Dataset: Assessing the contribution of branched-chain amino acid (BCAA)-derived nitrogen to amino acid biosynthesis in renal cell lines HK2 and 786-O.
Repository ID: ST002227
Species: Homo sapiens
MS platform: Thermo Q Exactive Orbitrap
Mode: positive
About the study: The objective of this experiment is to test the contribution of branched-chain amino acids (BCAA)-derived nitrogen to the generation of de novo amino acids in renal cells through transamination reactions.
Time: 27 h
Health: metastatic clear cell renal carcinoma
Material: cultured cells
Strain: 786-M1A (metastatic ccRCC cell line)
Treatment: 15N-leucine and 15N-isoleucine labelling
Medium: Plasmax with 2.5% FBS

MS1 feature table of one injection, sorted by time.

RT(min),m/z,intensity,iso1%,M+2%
17.99,332.161,1.9e5,-,-
18.01,198.922,2.8e5,-,-
18.01,429.238,8.3e4,-,-
18.04,618.445,1.0e5,-,-
18.04,177.976,9.0e4,-,-
18.06,137.983,4.3e5,-,-
18.06,182.948,1.1e5,-,-
18.08,96.957,2.7e5,-,-
18.08,132.076,1.1e5,-,-
18.08,326.208,1.1e5,-,-
18.08,237.195,8.8e4,-,-
18.14,89.107,7.1e5,-,-
18.14,139.049,8.2e4,-,-
18.16,709.788,8.7e4,-,-
18.20,388.225,1.1e5,-,-
18.29,272.032,1.5e5,-,-
18.31,137.058,1.0e5,-,-
18.37,98.984,8.4e5,-,-
18.42,122.006,1.2e5,-,-
18.48,709.931,1.1e5,-,-
18.57,137.070,1.3e5,-,-
18.65,98.984,8.7e5,-,-
18.65,618.818,8.8e4,-,-
18.65,137.024,8.3e4,-,-
18.67,184.072,1.1e5,-,-
18.67,709.788,8.1e4,-,-
18.72,158.165,2.4e5,-,-
18.72,710.075,1.5e5,-,-
18.74,212.126,1.0e5,-,-
18.74,710.644,8.8e4,-,-
18.78,618.944,1.1e5,-,-
18.89,98.984,8.7e5,-,-
18.91,209.068,9.3e4,-,-
18.95,180.044,6.9e5,-,-
18.95,414.848,1.1e5,-,-
18.97,710.217,9.2e4,-,-
18.97,709.789,8.8e4,-,-
18.97,212.126,8.5e4,-,-
19.00,710.500,1.2e5,-,-
19.02,618.443,9.2e4,-,-
19.06,618.944,1.3e5,-,-
19.06,711.073,1.1e5,-,-
19.08,98.984,8.3e5,-,-
19.08,146.081,1.2e5,-,-
19.08,710.787,1.1e5,-,-
19.08,144.101,8.1e4,-,-
19.23,98.984,8.3e5,-,-
19.23,199.179,1.1e5,-,-
19.28,165.067,1.0e5,-,-
19.32,710.644,1.1e5,-,-
19.34,618.693,1.3e5,-,-
19.37,98.984,8.5e5,-,-
19.39,88.075,9.5e5,-,-
19.41,199.179,1.1e5,-,-
19.43,212.107,1.6e5,-,-
19.43,212.126,1.2e5,-,-
19.45,160.180,2.5e5,-,-
19.47,98.984,8.1e5,-,-
19.47,618.568,9.0e4,62,-
19.50,709.931,1.1e5,-,-
19.52,156.076,1.0e5,-,-
19.54,203.222,1.7e5,-,-
19.54,181.028,9.1e4,-,-
19.56,618.818,9.4e4,-,-
19.70,100.112,8.5e5,-,-
19.70,212.080,9.0e4,-,-
19.72,98.984,8.6e5,-,-
19.72,177.111,9.8e4,-,-
19.74,171.137,1.0e5,-,-
19.74,618.196,9.1e4,-,-
19.78,212.127,1.3e5,-,-
19.78,111.080,8.6e4,-,-
19.80,212.985,9.0e4,-,-
19.83,212.064,1.1e5,-,-
19.83,318.263,8.4e4,-,-
19.87,304.261,9.9e4,-,-
19.89,98.984,8.6e5,-,-
19.93,141.050,2.7e5,-,-
19.93,212.084,2.1e5,-,-
19.98,710.929,1.0e5,-,-
19.98,124.042,1.0e5,-,-
19.98,710.785,9.6e4,-,-
20.00,618.943,1.4e5,-,-
20.00,618.819,1.0e5,-,-
20.02,223.049,1.3e5,-,-
20.04,98.984,7.8e5,-,-
20.07,123.040,8.1e5,15,-
20.11,116.001,1.5e5,-,-
20.13,122.081,1.9e5,-,-
20.13,124.096,1.0e5,-,-
20.15,212.086,1.9e5,-,-
20.20,136.075,8.4e5,-,-
20.22,164.066,7.5e5,-,-
20.26,125.037,1.4e5,-,-
20.26,114.055,1.0e5,-,-
20.28,212.125,1.2e5,-,-
20.30,82.013,9.2e4,-,-
20.35,212.084,2.3e5,-,-
20.35,212.062,1.5e5,-,-
20.35,140.021,1.3e5,-,-
20.37,143.039,9.5e5,5,-
20.37,157.028,2.2e5,-,-
20.37,709.931,1.1e5,-,-
20.39,332.278,3.6e5,-,-
20.39,618.569,1.0e5,-,-
20.41,98.984,8.2e5,-,-
20.43,462.145,2.8e5,-,-
20.43,710.929,9.5e4,-,-
20.45,88.112,2.6e5,-,-
20.45,618.693,8.3e4,-,-
20.50,98.984,8.1e5,-,-
20.50,140.997,2.4e5,-,-
20.50,197.016,1.1e5,-,-
20.52,166.046,1.9e5,-,-
20.52,185.153,8.3e4,-,-
20.54,123.040,8.3e5,10,-
20.54,215.163,1.8e5,-,-
20.56,159.007,9.5e4,-,-
20.56,122.060,9.0e4,-,-
20.58,464.142,8.4e4,-,-
20.60,374.061,3.0e5,-,-
20.63,98.984,7.9e5,-,-
20.63,212.084,2.3e5,-,-
20.63,618.693,1.2e5,-,-
20.65,119.039,3.5e5,-,-
20.65,212.062,9.5e4,-,-
20.67,306.253,2.9e5,-,-
20.67,463.145,1.2e5,-,-
20.67,376.058,9.9e4,-,-
20.67,333.281,8.1e4,-,-
20.69,284.196,2.3e5,-,-
20.69,120.023,1.5e5,-,-
20.69,124.041,1.2e5,-,-
20.71,182.023,6.1e5,-,-
20.71,372.064,3.0e5,-,-
20.71,166.064,1.3e5,-,-
20.71,163.029,8.9e4,-,-
20.73,445.163,1.7e5,-,-
20.73,217.068,9.5e4,-,-
20.76,710.359,8.5e4,-,-
20.78,127.111,1.4e5,-,-
20.78,275.103,1.1e5,-,-
20.80,98.984,7.3e5,-,-
20.80,236.896,9.3e4,-,-
20.84,212.079,8.9e4,-,-
20.86,216.066,9.4e5,-,-
20.86,193.094,2.2e5,-,-
20.88,102.013,8.2e4,-,-
20.93,235.079,4.8e5,-,-
20.93,236.072,2.9e5,-,-
20.93,212.061,1.3e5,-,-
20.93,244.153,1.0e5,-,-
20.95,152.128,1.5e5,-,-
20.97,98.984,8.3e5,-,-
21.01,212.108,1.0e5,-,-
21.01,166.974,9.1e4,-,-
21.04,307.189,9.8e4,-,-
21.04,304.232,9.1e4,-,-
21.06,236.112,3.5e5,-,-
21.06,126.052,8.9e4,-,-
21.08,288.224,1.0e6,11,-
21.08,304.229,1.1e5,-,-
21.08,228.083,9.7e4,-,-
21.10,213.093,1.9e5,-,-
21.10,215.093,1.3e5,-,-
21.12,202.068,1.5e5,-,-
21.14,614.481,1.1e5,-,-
21.16,214.098,2.5e5,-,-
21.16,227.102,2.1e5,-,-
21.16,100.039,1.4e5,-,-
21.16,212.128,1.1e5,-,-
21.19,88.075,1.0e6,-,-
21.19,159.065,1.6e5,-,-
21.19,512.414,1.6e5,-,-
21.19,212.125,1.3e5,-,-
21.19,260.184,1.2e5,-,-
21.19,117.091,1.2e5,-,-
21.19,199.179,1.1e5,-,-
21.19,212.080,1.1e5,-,-
21.19,139.111,9.4e4,-,-
21.21,98.984,1.0e6,-,-
21.21,195.087,4.8e5,-,-
21.21,196.080,3.0e5,-,-
21.21,112.120,2.9e5,-,-
21.21,139.050,1.8e5,-,-
21.21,130.966,1.4e5,-,-
21.21,344.226,1.2e5,-,-
21.21,115.075,1.2e5,-,-
21.23,468.387,2.0e5,-,-
21.23,343.294,1.1e5,-,-
21.23,556.439,1.0e5,-,-
21.23,187.143,8.4e4,-,-
21.25,232.190,6.0e5,-,-
21.25,482.403,3.6e5,37,-
21.25,526.429,2.7e5,32,-
21.25,570.455,1.9e5,34,-
21.25,348.027,1.8e5,-,-
21.25,540.445,1.3e5,-,-
21.25,406.221,1.0e5,-,-
21.25,213.184,1.0e5,-,-
